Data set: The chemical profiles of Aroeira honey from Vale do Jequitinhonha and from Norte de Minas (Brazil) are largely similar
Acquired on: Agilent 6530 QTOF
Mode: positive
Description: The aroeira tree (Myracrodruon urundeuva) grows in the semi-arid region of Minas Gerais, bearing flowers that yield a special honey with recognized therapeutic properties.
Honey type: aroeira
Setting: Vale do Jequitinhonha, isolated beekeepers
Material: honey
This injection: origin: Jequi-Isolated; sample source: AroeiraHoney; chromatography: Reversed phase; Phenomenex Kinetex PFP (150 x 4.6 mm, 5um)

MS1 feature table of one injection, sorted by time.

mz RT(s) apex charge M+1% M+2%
179.068 649 2.0e3 - - -
291.109 649 1.7e3 - - -
271.107 649 1.5e3 - - -
245.071 649 1.4e3 - - -
138.098 649 1.2e3 - - -
137.093 649 4.1e3 - - -
277.095 649 2.5e3 - - -
147.076 649 2.0e3 - - -
119.082 649 1.8e3 - - -
353.148 649 1.7e3 - - -
261.080 649 1.3e3 - - -
145.069 649 1.2e3 - - -
307.080 650 5.1e3 1 25 -
163.108 650 3.9e3 - - -
139.072 650 3.8e3 - - -
149.055 650 2.6e3 - - -
315.152 650 2.5e3 - - -
187.108 650 2.4e3 - - -
181.118 650 2.4e3 - - -
249.141 650 2.0e3 - - -
159.112 650 1.9e3 - - -
297.051 650 1.6e3 - - -
271.112 650 1.5e3 - - -
303.142 650 1.2e3 - - -
111.077 650 5.2e3 - - -
177.124 650 4.1e3 - - -
135.113 650 4.0e3 - - -
187.107 650 2.6e3 - - -
195.134 650 2.5e3 - - -
381.143 650 2.1e3 - - -
438.235 650 2.1e3 - - -
475.179 650 1.5e3 - - -
139.108 650 1.3e3 - - -
268.060 650 1.3e3 - - -
425.209 650 1.3e3 - - -
303.069 650 1.2e3 - - -
515.154 650 1.2e3 - - -
313.172 650 1.2e3 - - -
323.054 650 1.2e3 - - -
209.111 651 3.2e3 - - -
401.113 651 2.6e3 - - -
269.128 651 1.3e3 - - -
155.103 651 1.1e3 - - -
121.096 651 2.8e3 - - -
149.089 651 1.2e3 - - -
278.082 651 1.2e3 - - -
331.140 652 3.4e3 - - -
309.122 652 1.9e3 - - -
341.152 652 1.8e3 - - -
247.125 652 1.5e3 - - -
533.217 652 1.2e3 - - -
241.133 652 1.4e3 - - -
471.180 652 1.2e3 - - -
179.141 653 1.9e3 - - -
287.087 653 1.7e3 - - -
275.135 653 1.4e3 - - -
372.211 653 1.2e3 - - -
352.208 653 5.0e3 1 27 -
427.097 653 3.8e3 - - -
439.184 653 3.0e3 1 42 -
381.141 653 2.6e3 - - -
217.042 653 2.3e3 - - -
201.118 653 1.7e3 - - -
175.003 654 5.0e3 - - -
355.170 654 4.1e3 1 23 -
401.116 654 2.1e3 - - -
268.113 654 2.1e3 - - -
365.182 654 1.8e3 - - -
241.100 654 1.8e3 - - -
195.097 654 1.8e3 - - -
200.052 654 1.5e3 - - -
249.105 654 1.2e3 - - -
483.173 654 1.8e3 - - -
363.167 654 1.4e3 - - -
501.186 654 1.4e3 - - -
357.184 654 1.2e3 - - -
277.097 654 1.2e3 - - -
509.253 655 5.1e3 1 34 -
253.101 655 3.0e3 - - -
193.047 655 1.3e3 - - -
279.116 655 1.1e3 - - -
123.093 655 3.1e3 - - -
409.177 655 1.7e3 - - -
504.299 655 1.3e3 - - -
399.142 655 1.2e3 - - -
347.200 656 2.9e3 1 31 -
318.161 656 2.7e3 - - -
407.125 656 1.9e3 - - -
127.070 656 1.5e3 - - -
167.103 656 1.3e3 - - -
138.095 656 1.1e3 - - -
613.339 656 5.1e3 1 28 -
309.128 656 2.2e3 - - -
401.172 656 1.9e3 1 30 -
279.155 656 1.9e3 - - -
326.142 656 1.8e3 - - -
281.066 656 1.7e3 - - -
261.123 656 1.4e3 - - -
141.953 656 1.1e3 - - -
369.148 657 3.8e3 - - -
327.140 657 3.6e3 1 25 -
360.171 657 1.8e3 - - -
203.102 657 1.6e3 - - -
331.104 657 1.2e3 - - -
116.972 657 1.2e3 - - -
245.074 657 1.1e3 - - -
428.101 657 1.1e3 - - -
365.096 658 2.8e3 - - -
389.147 658 2.6e3 1 37 -
284.124 658 2.3e3 - - -
360.108 658 1.8e3 - - -
360.175 658 1.6e3 - - -
219.097 658 1.4e3 - - -
121.099 658 1.3e3 - - -
136.108 658 1.3e3 - - -
163.070 658 1.2e3 - - -
339.132 658 1.1e3 - - -
325.101 658 5.0e3 1 21 -
344.131 658 2.4e3 - - -
376.080 658 2.2e3 - - -
205.082 658 2.0e3 - - -
283.110 658 1.8e3 - - -
281.131 658 1.6e3 - - -
409.084 658 1.5e3 - - -
409.173 658 1.3e3 - - -
151.032 658 1.3e3 - - -
371.031 658 1.3e3 - - -
599.217 658 1.3e3 - - -
175.112 658 1.3e3 - - -
223.059 658 1.2e3 - - -
293.126 659 2.0e3 - - -
233.114 659 2.0e3 - - -
109.063 659 2.0e3 - - -
177.086 659 1.7e3 - - -
279.114 659 1.5e3 - - -
159.078 659 1.5e3 - - -
217.115 659 1.5e3 - - -
241.064 659 1.3e3 - - -
197.113 659 2.1e3 - - -
449.176 659 1.5e3 - - -
453.340 659 1.3e3 - - -
221.113 659 1.3e3 - - -
134.889 659 1.2e3 - - -
187.082 660 3.5e3 - - -
256.104 660 2.1e3 - - -
234.145 660 1.5e3 - - -
351.128 660 1.3e3 - - -
280.150 660 1.2e3 - - -
144.041 660 2.0e3 - - -
127.070 661 1.4e3 - - -
188.067 661 1.6e3 - - -
149.092 661 1.5e3 - - -
116.927 661 1.3e3 - - -
507.210 661 1.3e3 - - -
348.087 661 1.1e3 - - -
371.163 662 4.3e3 1 29 -
247.127 662 4.0e3 - - -
281.132 662 1.9e3 - - -
441.798 662 1.4e3 - - -
170.992 662 1.3e3 - - -
275.113 662 1.2e3 - - -
189.124 662 1.1e3 - - -
185.067 662 2.1e3 - - -
373.178 662 1.4e3 - - -
118.061 662 1.4e3 - - -
102.124 663 2.7e3 - - -
265.020 663 2.3e3 - - -
408.152 663 1.7e3 - - -
327.132 663 1.7e3 - - -
678.351 663 1.5e3 - - -
141.956 663 1.3e3 - - -
299.104 663 1.3e3 - - -
249.041 663 1.2e3 - - -
227.114 663 5.2e3 1 25 -
245.088 663 5.1e3 - - -
209.106 663 4.4e3 - - -
323.136 663 4.0e3 1 25 -
129.098 663 2.4e3 - - -
347.198 663 1.8e3 - - -
261.126 663 1.4e3 - - -
129.065 663 1.3e3 - - -
280.092 663 1.2e3 - - -
376.127 663 1.2e3 - - -
516.207 663 1.2e3 - - -
205.094 664 1.1e3 - - -
121.025 664 2.8e3 - - -
149.053 664 2.5e3 - - -
325.268 664 1.3e3 - - -
287.143 665 2.2e3 - - -
253.100 665 1.2e3 - - -
317.111 665 1.2e3 - - -
397.138 665 4.8e3 1 35 -
401.113 665 2.6e3 - - -
228.062 665 2.0e3 - - -
365.110 666 3.9e3 1 29 -
247.083 666 3.0e3 - - -
388.159 666 2.6e3 - - -
407.125 666 2.5e3 - - -
395.158 666 2.1e3 - - -
309.129 666 1.8e3 - - -
